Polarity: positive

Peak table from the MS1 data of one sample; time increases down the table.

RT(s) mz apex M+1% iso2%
218 861.424 2.9e4 159 -
218 233.202 1.2e4 - -
218 525.052 8.3e3 - -
218 874.074 5.9e3 147 -
218 524.852 5.8e3 - -
218 312.154 4.1e3 - -
218 868.749 3.6e3 151 -
218 525.452 3.4e3 - -
218 656.059 1.3e4 42 -
219 234.203 3.7e3 - -
219 331.204 4.6e3 - -
220 257.975 6.0e3 - -
220 274.965 3.3e3 - -
221 377.205 7.8e3 - -
221 737.398 6.9e3 73 -
221 737.235 4.8e3 135 -
221 885.077 4.2e3 - -
221 256.954 3.2e3 - -
221 884.685 7.0e3 - -
221 884.882 6.9e3 - -
221 884.480 5.4e3 - -
221 737.052 3.8e3 39 -
221 272.936 8.7e3 - -
221 711.396 3.1e3 84 -
222 631.279 3.8e3 - -
223 316.143 8.0e3 38 -
223 325.149 5.0e3 36 -
223 297.173 4.9e3 45 -
223 343.166 4.8e3 - -
224 317.151 4.5e3 37 -
224 782.568 3.2e3 - -
225 239.969 9.3e3 - -
225 272.933 9.9e3 - -
225 337.226 7.8e3 - -
225 264.121 5.0e3 - -
226 326.085 9.6e3 19 31
226 782.557 3.5e3 - -
226 773.166 4.1e3 49 -
226 914.695 9.4e3 - -
226 768.237 5.6e3 74 -
226 921.882 5.5e3 - -
226 921.482 4.5e3 - -
226 922.086 4.3e3 - -
226 788.921 3.1e3 - -
227 761.913 2.9e4 - -
227 914.093 2.8e4 9 -
227 914.296 2.8e4 - -
227 913.893 2.3e4 24 -
227 761.745 2.1e4 126 -
227 914.493 2.0e4 - -
227 762.248 1.7e4 - -
227 761.582 1.2e4 48 -
227 913.689 8.2e3 - -
227 921.684 6.4e3 - -
227 257.975 5.7e3 - -
227 768.402 5.3e3 - -
227 768.068 4.7e3 109 -
227 922.281 3.6e3 - -
227 946.502 3.2e3 - -
227 385.147 1.8e4 17 -
229 732.551 5.6e3 - -
229 204.175 3.5e3 - -
230 676.798 8.1e3 60 -
230 657.823 5.5e3 72 -
230 844.448 3.7e3 - -
230 844.055 3.5e3 - -
230 315.177 3.4e3 - -
231 759.570 4.9e3 - -
231 361.200 3.6e3 - -
231 398.762 3.2e3 53 -
231 785.047 3.2e3 101 -
232 282.903 3.4e3 - -
233 239.969 8.7e3 - -
233 784.583 5.2e3 61 -
233 714.724 3.6e3 115 -
234 806.572 3.4e3 - -
234 758.567 1.1e4 - -
235 781.548 3.5e3 - -
236 786.599 7.6e3 - -
236 257.979 5.1e3 - -
236 399.769 3.8e3 - -
236 780.549 5.2e3 - -
236 679.697 3.2e3 127 -
236 815.631 3.2e3 - -
236 782.564 6.5e3 - -
236 679.859 4.7e3 73 -
236 823.405 3.9e3 - -
237 962.507 3.8e3 - -
237 748.313 3.1e3 - -
237 834.373 4.0e3 - -
238 785.591 4.9e3 - -
238 760.583 1.4e4 41 -
238 797.265 8.4e3 - -
238 946.501 7.1e3 - -
238 946.252 6.1e3 - -
239 890.709 1.0e4 - -
239 658.744 6.3e3 - -
239 797.164 1.3e4 - -
239 787.610 4.1e3 - -
239 722.387 3.6e3 61 -
240 841.447 1.0e4 - -
240 759.574 4.4e3 - -
240 836.814 3.2e3 - -
240 797.327 6.4e3 - -
240 810.596 3.1e3 - -
241 318.880 1.1e4 - -
241 216.950 3.9e3 - -
241 257.975 4.9e3 - -
242 934.142 3.9e3 - -
243 658.790 3.7e3 - -
243 934.496 3.1e3 - -
243 836.026 4.2e3 - -
244 282.907 3.4e3 - -
245 846.944 1.2e4 85 -
245 846.778 8.0e3 156 -
245 846.952 1.2e4 82 -
245 948.819 6.3e3 - -
245 846.618 3.5e3 - -
245 794.421 3.2e3 - -
246 841.339 5.7e3 - -
247 797.055 5.0e3 - -
247 989.689 4.1e3 - -
247 732.411 3.6e3 77 -
248 296.117 3.9e3 - -
248 299.111 6.2e3 - -
248 797.168 4.3e3 - -
248 776.096 5.1e3 77 -
248 987.708 6.3e3 - -
248 990.996 5.9e3 - -
248 989.998 5.2e3 - -
248 935.890 4.8e3 - -
248 810.605 3.6e3 - -
249 992.175 4.4e3 - -
249 808.580 4.2e3 - -
249 987.885 4.1e3 - -
249 990.180 3.8e3 - -
249 992.523 3.8e3 - -
249 988.883 1.1e4 47 58
249 933.891 7.5e3 - -
249 935.057 3.5e3 - -
249 936.107 3.3e3 - -
250 393.224 4.8e3 - -
250 990.762 4.6e3 - -
250 884.742 4.4e3 - -
250 932.784 4.1e3 - -
250 993.347 3.5e3 - -
250 934.949 3.3e3 - -
251 355.263 9.1e3 29 -
251 797.114 3.3e3 - -
252 213.145 3.1e3 - -
253 471.183 2.6e4 16 -
253 266.174 3.8e3 - -
253 357.136 3.5e3 - -
255 307.179 6.5e3 22 -
255 315.134 3.4e3 - -
255 314.136 5.0e3 - -
256 852.033 5.3e3 - -
256 479.143 2.7e4 17 107
256 247.244 1.8e4 - -
256 851.871 8.6e3 - -
256 470.135 6.5e3 - -
256 439.164 6.1e3 - -
256 472.134 5.6e3 - -
256 88.021 4.0e3 - -
256 945.952 3.7e3 - -
257 946.041 4.0e3 - -
257 946.314 3.4e3 - -
257 319.097 9.6e3 21 -
258 202.216 7.0e3 - -
258 290.075 7.3e3 - -
258 292.073 3.4e3 - -
259 353.230 5.7e3 - -
259 245.138 3.4e3 - -
260 918.216 4.5e3 - -
261 262.239 6.3e3 - -
261 786.594 3.1e3 - -
263 226.215 3.8e3 - -
263 282.907 3.6e3 - -
264 244.229 3.2e3 - -
264 245.138 6.6e3 - -
264 760.582 5.1e3 42 -
264 163.074 3.8e3 - -
264 246.151 3.0e4 14 -
265 282.903 3.7e3 - -
268 126.989 3.9e3 - -
270 371.260 6.3e3 26 -
270 353.246 1.3e4 23 -
270 389.268 4.7e3 - -
270 335.236 3.1e3 - -
270 786.597 3.5e3 - -
270 192.136 3.1e3 - -
271 215.923 3.0e4 - -
271 316.057 1.4e4 - -
271 280.098 7.0e3 - -
271 215.092 4.4e3 - -
273 557.221 5.3e3 50 -
274 218.151 4.5e3 - -
275 126.989 4.1e3 - -
276 287.173 9.6e3 16 -
276 265.190 4.0e3 - -
276 256.954 3.5e3 - -
277 367.136 8.6e3 14 -
279 250.177 1.3e4 14 -
279 257.975 5.2e3 - -
280 301.076 3.8e3 - -
280 362.194 5.0e3 - -
280 129.979 3.3e3 - -
280 239.966 1.0e4 - -
281 261.107 3.2e3 - -
282 271.188 9.0e3 16 -
282 461.325 4.4e3 27 -
283 247.176 4.9e3 - -
283 226.200 5.3e3 - -
283 247.179 4.6e3 - -
283 344.213 4.3e3 29 -
283 259.124 5.7e3 - -
283 219.896 4.3e3 - -
284 308.126 4.5e3 - -
284 583.256 3.2e3 - -
285 256.954 3.4e3 - -
286 156.041 5.5e3 - -
287 260.169 8.9e3 - -
287 359.290 6.7e3 24 -
288 185.023 4.1e3 - -
288 577.333 1.3e4 32 8
289 282.903 4.3e3 - -
289 256.954 3.5e3 - -
289 224.124 1.0e4 26 -
289 447.245 1.0e4 25 -
289 488.267 6.1e3 24 -
289 426.320 3.8e3 37 -
290 244.638 1.4e4 29 -
290 353.157 1.3e4 17 -
290 447.240 1.0e4 26 -
290 493.245 9.7e3 22 -
290 431.276 8.5e3 26 -
290 235.633 4.9e3 - -
290 465.252 3.2e3 - -
290 348.201 3.1e3 - -
290 233.130 5.2e3 29 -
290 337.250 4.1e3 30 -
291 257.979 4.7e3 - -
291 365.277 3.9e3 - -
292 255.157 3.9e3 - -
293 219.896 4.1e3 - -
293 185.115 3.4e3 - -
293 216.950 3.4e3 - -
293 272.936 8.9e3 - -
294 282.907 4.4e3 - -
294 171.139 3.8e3 - -
294 256.263 3.7e3 - -
295 171.992 4.1e3 - -
295 357.278 3.2e3 - -
296 288.287 9.1e3 - -
296 318.300 4.6e3 - -
297 142.976 2.7e4 - -
297 231.907 6.4e3 - -
298 344.220 5.5e3 - -
298 256.954 3.9e3 - -
298 130.967 2.2e4 5 -
298 208.943 4.3e3 - -
299 272.936 9.3e3 - -
299 149.024 3.2e3 - -
299 288.291 1.4e4 17 -
299 385.305 8.5e3 24 -
299 245.080 5.9e3 - -
299 358.227 3.2e3 - -
299 129.979 3.6e3 - -
300 257.975 5.1e3 - -
301 88.954 1.8e4 - -
301 101.950 8.1e3 - -
301 151.035 6.8e3 - -
301 280.098 6.0e3 - -
301 100.112 4.7e3 - -
301 229.143 3.3e3 - -
301 255.945 2.0e4 - -
301 184.002 1.2e4 - -
301 272.933 1.1e4 - -
301 344.874 4.3e3 - -
302 282.907 4.2e3 - -
302 272.257 1.0e4 17 -
303 232.927 9.8e3 - -
303 158.961 8.0e3 11 -
303 73.532 3.3e3 - -
303 256.954 4.1e3 - -
305 239.969 9.9e3 - -
306 443.233 6.3e3 31 -
306 244.261 4.8e3 - -
307 318.104 1.1e4 15 47
308 282.903 4.2e3 - -
308 357.279 4.0e3 27 -
309 254.249 1.3e4 18 -
309 256.954 3.7e3 - -
310 214.252 1.7e4 - -
310 348.213 4.2e3 - -
310 348.989 4.0e3 - -
310 274.185 3.3e3 - -
310 239.966 1.1e4 - -
310 350.987 3.9e3 - -
311 327.178 1.0e4 - -
311 282.907 4.6e3 - -
311 419.241 4.1e3 21 -
311 167.549 3.1e3 - -
312 256.299 6.0e3 - -
312 462.341 8.3e3 - -
312 288.291 5.7e3 18 -
312 282.903 4.5e3 - -
312 256.954 3.9e3 - -
313 230.246 2.2e4 14 -
314 154.004 3.1e3 - -
315 231.907 6.4e3 - -
316 238.216 4.9e3 14 -
316 242.285 3.2e3 - -
317 257.975 4.8e3 - -
317 462.346 3.2e3 - -
317 839.263 5.4e3 26 -
317 839.663 4.9e3 - -
317 839.859 4.1e3 - -
318 112.978 1.3e4 - -
318 839.459 5.6e3 - -
319 82.014 4.1e3 - -
319 282.907 4.7e3 - -
319 174.127 2.3e4 12 -
319 219.896 3.8e3 - -
320 90.526 5.3e3 - -
320 209.191 4.2e3 - -
320 298.275 6.7e3 20 -
321 168.027 3.4e3 - -
321 324.235 1.3e4 21 -
324 185.115 4.4e3 - -
325 437.193 1.8e4 24 5
325 453.169 6.6e3 - -
325 415.211 6.3e3 - -
325 514.314 3.6e3 32 -
327 268.261 4.9e3 - -
327 362.172 4.6e3 - -
327 325.139 1.4e4 15 -
327 159.076 1.3e4 - -
327 307.127 1.2e4 16 -
327 482.323 8.3e3 25 -
327 459.634 7.3e3 - -
327 521.216 7.2e3 30 -
327 230.122 5.1e3 40 -
327 268.264 5.0e3 - -
328 238.109 2.7e4 23 -
328 215.092 4.6e3 - -
328 288.200 2.3e4 15 -
329 337.233 5.1e3 - -
329 253.633 5.6e3 - -
329 395.326 5.2e3 32 -
329 226.148 3.2e3 - -
330 293.209 8.0e3 20 -
330 490.288 3.9e3 26 -
330 457.230 1.2e4 27 -
330 225.090 5.6e3 - -
331 298.045 2.6e4 - -
331 362.891 2.5e4 - -
331 88.954 1.7e4 - -
331 345.885 7.6e3 - -
331 167.013 2.0e4 - -
331 539.207 1.3e4 - -
332 272.933 9.4e3 - -
332 357.281 5.6e3 31 -
332 531.265 4.1e3 30 -
333 256.168 8.1e3 19 -
333 258.278 6.2e3 17 -
333 282.907 4.5e3 - -
333 272.200 2.6e4 18 -
333 318.300 7.5e3 22 -
333 282.903 4.1e3 - -
333 168.024 3.1e3 - -
334 256.954 4.0e3 - -
334 492.309 4.5e3 - -
335 257.979 4.4e3 - -
335 370.352 3.4e3 - -
335 156.041 4.7e3 - -
335 126.989 4.3e3 - -
336 426.261 1.8e4 19 -
336 455.385 1.3e4 25 -
336 239.969 9.3e3 - -
336 627.532 3.6e3 - -
337 382.317 1.1e4 23 -
337 321.132 3.0e4 17 -
337 353.077 1.1e4 19 12
337 399.076 6.3e3 - -
337 175.133 5.7e3 - -
337 338.300 3.9e3 - -
337 468.527 2.5e4 - -
337 552.262 2.3e4 25 5
337 295.608 1.0e4 29 -
337 262.637 9.7e3 - -
337 337.436 8.9e3 - -
337 569.249 6.9e3 26 -
337 450.293 5.3e3 30 -
337 506.261 3.5e3 20 -
337 536.284 3.4e3 37 24
337 732.549 3.1e3 - -
338 492.304 5.5e3 34 -
338 287.621 3.9e3 - -
338 487.281 3.6e3 - -
